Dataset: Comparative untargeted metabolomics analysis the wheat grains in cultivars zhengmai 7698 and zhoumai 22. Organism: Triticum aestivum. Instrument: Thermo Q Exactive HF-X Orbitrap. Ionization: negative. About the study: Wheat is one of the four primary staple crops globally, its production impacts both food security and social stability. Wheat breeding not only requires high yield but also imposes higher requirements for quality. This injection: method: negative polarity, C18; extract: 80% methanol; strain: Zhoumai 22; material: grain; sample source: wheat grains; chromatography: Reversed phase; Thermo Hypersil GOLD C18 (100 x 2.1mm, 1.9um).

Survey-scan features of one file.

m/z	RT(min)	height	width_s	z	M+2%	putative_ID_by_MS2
287.223	6.43	2.0e7	5	1	-
318.980	6.44	2.5e7	5	1	-
545.334	6.45	1.5e7	6	1	-
239.129	6.46	1.1e7	5	1	-
507.261	6.48	1.3e7	5	1	-
290.143	6.49	1.4e7	5	1	-
280.062	6.50	1.5e7	4	1	-
276.128	6.51	2.3e7	5	1	-
359.271	6.54	2.5e7	4	1	-
311.187	6.54	2.0e7	4	1	-
503.323	6.54	1.1e7	5	1	-
309.171	6.59	1.5e7	5	1	-
313.239	6.61	2.0e7	5	1	-
309.207	6.63	7.8e7	5	1	2
377.195	6.63	2.1e7	5	1	-
325.202	6.63	1.7e7	5	1	-
253.051	6.63	1.3e7	4	1	-
293.176	6.64	1.2e7	4	1	-
311.223	6.66	4.9e7	5	1	2
379.211	6.66	1.4e7	5	1	-
307.192	6.69	5.5e7	5	1	-
375.179	6.69	1.2e7	4	1	-
368.977	6.73	1.9e7	4	1	-
112.984	6.75	4.0e7	14	-	-
263.165	6.77	1.5e7	5	1	-
285.126	6.85	1.4e7	4	1	-
433.281	6.90	1.8e7	4	1	5
313.239	6.91	2.0e8	4	1	2
381.226	6.91	4.8e7	4	1	3
449.214	6.91	1.1e7	4	1	-
194.082	6.93	3.3e7	4	1	-
311.223	7.04	6.0e7	8	1	-
112.984	7.07	4.2e7	14	-	-
418.974	7.07	1.6e7	4	1	-
491.267	7.12	4.1e7	5	1	6
379.210	7.17	1.5e7	7	1	-
266.104	7.19	1.2e7	5	1	-
313.239	7.20	1.7e8	4	1	2
381.226	7.20	3.7e7	4	1	3
233.155	7.26	1.6e7	5	1	-
112.984	7.33	4.1e7	11	-	-
112.984	7.41	4.2e7	3	-	-
112.984	7.47	4.0e7	4	-	-
417.229	7.50	1.7e8	6	1	5
485.216	7.50	3.0e7	4	1	5
507.198	7.50	2.3e7	6	1	5
575.185	7.50	1.2e7	5	1	5
291.197	7.51	1.0e7	7	1	-
293.212	7.55	7.0e7	5	1	2
361.200	7.55	2.5e7	5	1	2
112.984	7.56	4.0e7	4	-	-
439.210	7.56	1.4e7	4	1	5
295.228	7.59	1.2e7	4	1	-
221.154	7.60	1.1e7	4	1	-
269.212	7.65	1.2e7	7	1	-
315.254	7.67	1.5e7	5	1	2
112.984	7.72	4.1e7	5	-	-
174.955	7.73	4.1e7	178	-	-
242.943	7.73	1.0e7	158	1	-
361.200	7.80	1.1e7	5	1	-
269.046	7.83	6.4e7	5	1	2
271.228	7.83	3.0e7	7	-	-
250.145	7.86	1.4e7	4	1	-
110.975	7.87	1.1e7	122	-	-
293.212	7.88	7.8e7	11	1	3
295.228	7.89	3.2e8	5	1	2
363.215	7.89	8.6e7	5	1	3
431.203	7.89	1.9e7	5	1	4
499.190	7.89	1.3e7	5	1	5
277.217	7.90	1.8e7	5	1	-
736.493	7.91	2.7e7	30	1	-
265.148	7.93	1.8e9	5	1	5
333.135	7.93	1.5e8	5	1	4
553.285	7.93	3.1e7	3	1	10
469.110	7.93	2.1e7	6	1	-
110.975	7.93	1.1e7	3	-	-
395.106	7.93	1.1e7	5	1	-
401.123	7.94	2.4e7	5	1	4
537.098	7.94	1.6e7	6	1	3
112.984	7.98	4.6e7	14	-	-
269.212	8.00	1.1e7	4	1	-
311.223	8.11	1.9e7	4	1	2
333.205	8.11	1.1e7	4	1	-
112.984	8.16	4.4e7	4	-	-
271.228	8.17	5.3e7	4	1	1
339.215	8.17	1.6e7	5	1	2
112.984	8.20	4.6e7	4	-	-
375.327	8.20	1.5e7	19	-	-
311.202	8.20	1.3e7	5	1	-
721.366	8.21	2.0e7	5	1	10
675.360	8.21	1.6e7	5	1	10
363.215	8.21	1.0e7	6	1	-
295.228	8.22	4.7e7	6	1	-
243.196	8.24	1.2e7	4	1	-
112.984	8.30	4.5e7	4	-	-
297.244	8.34	3.4e8	5	1	2
365.231	8.34	9.4e7	5	1	3
433.218	8.34	2.1e7	5	1	5
501.206	8.34	1.4e7	5	1	4
569.194	8.34	1.0e7	5	1	5
559.313	8.35	1.1e7	5	1	7
112.984	8.36	4.6e7	3	-	-
309.174	8.37	3.2e7	5	1	2
112.984	8.43	4.8e7	13	-	-
311.169	8.44	1.9e7	9	1	4
562.315	8.44	1.5e7	5	1	7
474.263	8.47	4.4e7	8	1	4
441.301	8.51	3.7e7	5	1	5
463.283	8.51	1.1e7	4	1	5
723.382	8.52	8.8e7	5	1	10
677.376	8.52	6.5e7	5	1	9
791.369	8.52	1.9e7	5	1	12
559.313	8.53	3.8e7	5	1	7
277.217	8.53	1.7e7	6	1	3
353.200	8.60	1.9e7	5	1	4
512.299	8.66	1.4e7	5	-	-
630.303	8.67	1.6e7	5	1	7
666.060	8.68	1.8e8	9	1	14
562.315	8.68	1.1e8	5	1	6
502.294	8.68	5.0e7	5	1	4
505.257	8.68	3.4e7	5	1	6
769.503	8.68	2.1e7	36	-	-	PG 36:4, C42H75O10P [M-H]-
677.376	8.70	2.5e8	5	1	10
397.135	8.70	3.9e7	5	1	3
415.146	8.70	1.5e7	5	1	5
745.364	8.70	1.4e7	5	1	11
713.353	8.70	1.2e7	5	1	31
723.382	8.71	3.2e8	5	1	10
791.369	8.71	7.0e7	5	1	10
859.356	8.71	2.0e7	6	1	14
745.503	8.72	1.7e7	87	1	-	PG 34:2, C40H75O10P [M-H]-
804.577	8.73	1.6e7	89	-	-
393.276	8.74	2.5e7	5	1	3
269.212	8.74	1.2e7	5	1	-
397.226	8.74	1.0e7	5	1	-
431.220	8.77	1.5e7	5	1	-	C21H36O7P-
476.278	8.78	1.1e8	5	1	4
520.268	8.78	1.0e7	5	1	6	C24H44NO9P [M-H]-
544.266	8.79	2.8e7	5	1	5
112.984	8.81	4.5e7	3	-	-
297.243	8.83	1.3e7	5	1	-
279.233	8.84	4.4e7	6	1	-
515.323	8.84	1.4e7	5	1	6
344.281	8.84	1.1e7	5	1	-
561.328	8.85	9.9e7	5	1	6
452.923	8.87	2.7e7	74	1	-
112.984	8.88	4.8e7	7	-	-
316.948	8.90	5.3e7	147	-	-
384.935	8.90	3.4e7	62	1	-
520.910	8.90	2.4e7	62	1	-
588.898	8.90	2.1e7	60	1	4
529.302	8.90	2.1e7	5	1	7
656.886	8.90	1.3e7	55	1	-
112.985	8.92	4.8e7	6	-	-
595.289	8.96	5.6e7	5	1	-
700.306	8.96	1.6e7	6	1	-
538.315	8.96	1.3e7	8	1	5
504.310	8.97	1.2e8	6	1	5
632.318	8.97	3.5e7	5	1	7	C28H52NNaO11P-
564.331	8.98	2.9e8	5	1	6
544.266	8.99	1.3e8	8	1	5
612.253	8.99	3.8e7	9	1	6
680.241	8.99	2.6e7	9	-	-
995.611	8.99	2.3e7	4	1	20
748.228	8.99	1.4e7	9	1	8
651.412	8.99	1.2e7	5	1	10
975.546	8.99	1.0e7	5	1	16
520.268	9.02	6.3e7	5	1	5
325.184	9.02	2.8e7	8	1	4
542.250	9.02	1.5e7	5	1	-
110.975	9.02	1.4e7	26	-	-
433.236	9.02	1.1e7	5	1	-	C21H38O7P-
561.328	9.03	4.8e8	5	1	7
279.233	9.03	2.5e8	5	1	2
515.322	9.03	8.4e7	5	1	6
490.294	9.03	2.3e7	5	1	5
629.316	9.03	1.8e7	5	1	8
253.093	9.03	1.4e7	5	1	-
551.299	9.03	1.2e7	5	1	32
476.278	9.04	7.4e8	9	1	4
699.381	9.04	4.1e7	5	1	11
653.376	9.04	3.5e7	5	1	10
435.211	9.04	1.0e7	6	1	-
293.179	9.07	4.6e8	5	1	4
507.273	9.08	1.4e8	6	1	5
361.167	9.08	4.0e7	6	1	4
575.260	9.08	2.0e7	5	1	5
452.278	9.12	2.5e7	5	1	4
295.228	9.14	1.2e7	5	1	-
526.315	9.15	1.9e7	5	1	3
271.228	9.16	2.2e7	5	1	-
466.294	9.16	1.1e7	5	1	-
339.215	9.16	1.0e7	5	1	-
433.236	9.18	2.0e7	5	1	5	C21H39O7P [M-H]-
632.318	9.20	1.0e8	8	-	-	C28H52NNaO11P-
368.280	9.20	4.5e7	5	1	3
564.331	9.21	1.3e9	7	1	6	LPC 18:2, C26H50NO7P [M+HCOO]-
1151.650	9.21	2.6e7	6	1	24
554.302	9.21	1.2e7	7	1	30
504.310	9.22	6.3e8	6	1	5
1083.663	9.22	8.8e7	5	1	20
279.233	9.22	7.0e7	6	-	-
1219.637	9.23	1.6e7	6	1	26
633.322	9.23	3.2e7	8	-	-
223.028	9.23	1.2e7	8	-	-
350.270	9.24	1.0e7	5	1	-
595.289	9.25	1.2e8	6	1	6	LPI 18:2, C27H49O12P [M-H]-
700.306	9.25	3.4e7	10	1	-
725.397	9.26	1.3e7	5	1	11
836.281	9.26	1.2e7	10	1	-
679.391	9.26	1.0e7	5	1	12
768.293	9.27	1.9e7	10	1	9
112.984	9.29	4.5e7	6	-	-
112.984	9.32	4.6e7	4	-	-
520.266	9.33	3.2e7	5	1	5
452.278	9.34	1.8e8	5	1	4
399.275	9.34	3.5e7	5	1	4
507.273	9.36	4.7e8	6	1	5
575.260	9.36	5.0e7	6	1	6
112.984	9.36	4.5e7	4	-	-
643.248	9.36	1.6e7	6	1	6
540.331	9.37	1.1e8	6	1	6
480.310	9.37	4.7e7	6	1	4
608.319	9.37	1.4e7	6	1	6
711.236	9.37	1.2e7	6	1	7
255.233	9.38	3.1e7	6	1	2
537.328	9.38	2.6e7	5	1	6
110.975	9.39	3.9e7	12	1	-
433.236	9.40	8.8e7	6	1	4
501.224	9.41	1.7e7	6	1	-
115.920	9.41	1.2e7	18	-	-
301.217	9.41	1.1e7	5	1	-
714.509	9.43	1.6e7	27	1	-
225.222	9.48	1.0e7	5	1	-
271.228	9.49	1.7e8	5	1	1
339.215	9.49	3.1e7	5	1	3
399.275	9.49	3.1e7	5	1	4
277.217	9.50	2.7e8	4	1	2
345.205	9.50	8.2e7	5	1	3
413.192	9.50	2.0e7	5	1	3
227.201	9.50	1.8e7	4	1	-
481.180	9.50	1.7e7	5	1	4
549.167	9.50	1.4e7	5	1	5
381.338	9.51	2.3e7	9	1	-
112.984	9.55	5.1e7	13	-	-
478.294	9.56	3.4e7	5	1	-
826.561	9.56	2.3e7	33	-	-
483.273	9.57	6.2e7	6	1	5
112.985	9.58	4.0e7	5	-	-
566.346	9.58	3.2e7	5	1	7
506.325	9.58	1.4e7	5	1	5
827.565	9.58	1.2e7	32	-	-
555.284	9.59	2.2e7	5	1	6
563.344	9.59	1.9e7	5	1	-
281.248	9.59	1.3e7	8	1	-
540.331	9.61	7.7e8	6	1	5
480.310	9.61	4.2e8	6	1	4
608.319	9.62	7.3e7	8	1	6
255.233	9.62	3.7e7	7	1	2
1035.663	9.62	3.3e7	5	1	20
1103.650	9.62	1.2e7	5	1	20
676.306	9.63	3.2e7	8	1	7
985.611	9.63	2.3e7	15	1	22
378.301	9.63	2.1e7	5	1	3
939.606	9.63	1.2e7	15	1	21
453.265	9.64	2.7e7	4	1	4
744.294	9.64	1.8e7	8	1	8
812.281	9.64	1.3e7	8	1	10
880.268	9.64	1.0e7	8	1	9
375.275	9.67	1.0e7	4	1	-
339.200	9.69	1.6e7	8	1	4
112.984	9.73	5.0e7	7	-	-
639.277	9.76	1.3e7	5	1	8
571.289	9.77	1.2e8	5	1	6	LPI 16:0, C25H49O12P [M-H]-
112.984	9.79	5.2e7	5	-	-
483.214	9.81	1.1e7	7	1	-
301.217	9.83	7.5e7	5	1	3
253.217	9.84	8.6e7	5	1	2
327.233	9.84	7.6e7	5	1	3
392.317	9.85	5.5e7	5	1	4
506.325	9.85	4.0e7	6	1	5
415.226	9.86	1.8e8	5	1	3
375.275	9.86	1.1e8	5	1	3
566.347	9.86	8.7e7	6	1	7
343.285	9.86	2.5e7	5	1	4
426.301	9.86	1.7e7	4	1	6
311.259	9.86	1.1e7	4	1	5
859.535	9.87	3.0e7	7	1	27	C45H81O13P [M-H]-
473.327	9.87	2.0e7	5	1	5
483.273	9.88	5.4e8	6	1	-
835.535	9.88	7.5e7	7	1	14	PI 34:1, C43H81O13P [M-H]-
409.236	9.88	4.3e7	6	1	4
551.261	9.88	2.2e7	7	1	-
255.233	9.88	1.8e7	7	1	-
478.294	9.89	4.8e7	6	1	-
116.927	9.90	1.3e7	9	-	-
303.233	9.91	1.6e8	5	1	2
381.232	9.91	1.1e7	6	1	-
110.975	9.92	7.5e7	10	-	-
384.935	9.92	4.8e7	20	1	3
452.923	9.92	4.2e7	18	1	4
520.910	9.92	4.0e7	14	1	4
656.886	9.92	2.1e7	12	1	-
316.948	9.93	6.5e7	22	1	-
588.898	9.93	3.4e7	13	-	-
724.873	9.93	1.4e7	12	1	5
130.943	9.93	1.1e7	11	-	-
241.217	9.94	3.8e7	4	1	-
115.920	9.96	2.0e7	13	-	-
619.170	9.98	1.4e7	4	1	-
687.158	9.98	1.1e7	3	1	-
551.183	9.99	2.4e7	10	1	5
116.927	9.99	1.2e7	3	-	-
842.673	10.00	1.1e7	6	1	24
279.233	10.01	2.5e9	4	1	2
485.283	10.01	1.9e8	6	1	6
581.455	10.01	1.1e8	5	1	8
415.208	10.01	7.9e7	7	1	-
483.195	10.01	4.2e7	8	1	5
717.430	10.01	3.5e7	6	1	10
325.238	10.01	3.2e7	5	1	4
581.526	10.01	3.0e7	14	1	8
559.473	10.01	1.8e7	3	1	8
951.665	10.01	1.7e7	5	1	20
785.418	10.01	1.7e7	7	1	10
815.762	10.01	1.4e7	6	1	23
976.738	10.01	1.3e7	3	1	25
379.158	10.01	1.3e7	5	1	-
299.259	10.01	1.2e7	4	1	-
883.678	10.01	1.2e7	5	1	22
1000.738	10.01	1.2e7	3	1	-
347.220	10.02	3.4e8	6	1	3
649.443	10.02	5.6e7	5	1	9
1019.652	10.02	1.2e7	5	1	22
115.920	10.02	1.1e7	4	-	-
112.985	10.04	5.0e7	5	-	-
441.301	10.04	3.2e7	5	1	-	C28H41O4-
597.305	10.15	1.5e7	6	1	6
112.984	10.21	5.4e7	12	-	-
435.252	10.21	1.2e7	7	1	4
452.923	10.25	3.4e7	17	-	-
724.873	10.25	1.0e7	15	1	6
520.910	10.26	3.1e7	16	1	-
588.898	10.27	2.8e7	15	-	-
656.886	10.27	1.6e7	15	1	-
509.289	10.28	4.2e7	7	1	5
833.520	10.32	2.0e8	16	1	-
901.507	10.32	2.2e7	15	1	-
499.364	10.33	1.0e7	5	1	7
299.259	10.34	1.7e7	5	1	2
489.278	10.34	1.3e7	6	1	7
112.984	10.35	5.5e7	5	-	-
459.196	10.39	2.9e7	7	1	4
527.183	10.39	2.1e7	8	1	-
595.170	10.39	1.1e7	9	-	-
255.233	10.40	2.6e8	5	1	2
323.220	10.40	1.3e8	6	1	2
391.208	10.40	3.5e7	6	1	3
533.455	10.40	2.9e7	5	1	7
601.443	10.40	1.8e7	5	1	7
669.431	10.40	1.6e7	5	1	10
737.418	10.40	1.1e7	6	1	10
112.984	10.42	5.4e7	9	-	-
714.509	10.47	6.4e7	21	1	15
459.213	10.50	1.9e7	7	1	4
391.226	10.51	9.3e7	7	1	3
112.984	10.52	5.6e7	5	-	-
738.509	10.56	6.6e7	14	1	-
568.362	10.57	1.2e7	8	1	6
281.249	10.61	3.0e8	5	1	2
349.236	10.61	1.1e8	6	1	2
473.283	10.61	7.0e7	9	1	5
417.224	10.61	2.9e7	6	1	4
485.211	10.61	2.3e7	6	1	5
553.199	10.61	1.9e7	7	1	5
585.487	10.61	1.5e7	4	1	9
621.186	10.61	1.1e7	8	1	6
653.474	10.61	1.0e7	4	1	11
112.984	10.64	5.2e7	6	-	-
403.307	10.70	1.9e7	5	1	4
115.920	10.71	3.5e7	18	-	-
130.943	10.71	1.9e7	63	-	-
588.898	10.77	3.6e7	41	-	-
656.886	10.77	2.3e7	37	-	-
724.873	10.77	1.7e7	36	1	-
112.984	10.91	5.9e7	4	-	-
452.923	10.91	4.4e7	44	1	4
403.358	10.92	4.6e7	6	1	5
520.910	10.92	3.9e7	43	-	-
180.972	10.92	2.4e7	107	1	-
792.861	10.92	1.2e7	35	-	-
316.948	10.94	7.2e7	58	1	-
384.936	10.94	4.9e7	46	-	-
112.984	10.95	5.9e7	9	-	-
248.960	10.95	5.8e7	81	-	-
425.306	11.03	2.3e7	5	1	5	C28H41O3-
740.515	11.11	1.9e7	24	-	-
223.028	11.12	1.2e7	36	-	-
738.509	11.14	1.7e8	23	1	-
112.984	11.14	5.3e7	5	-	-
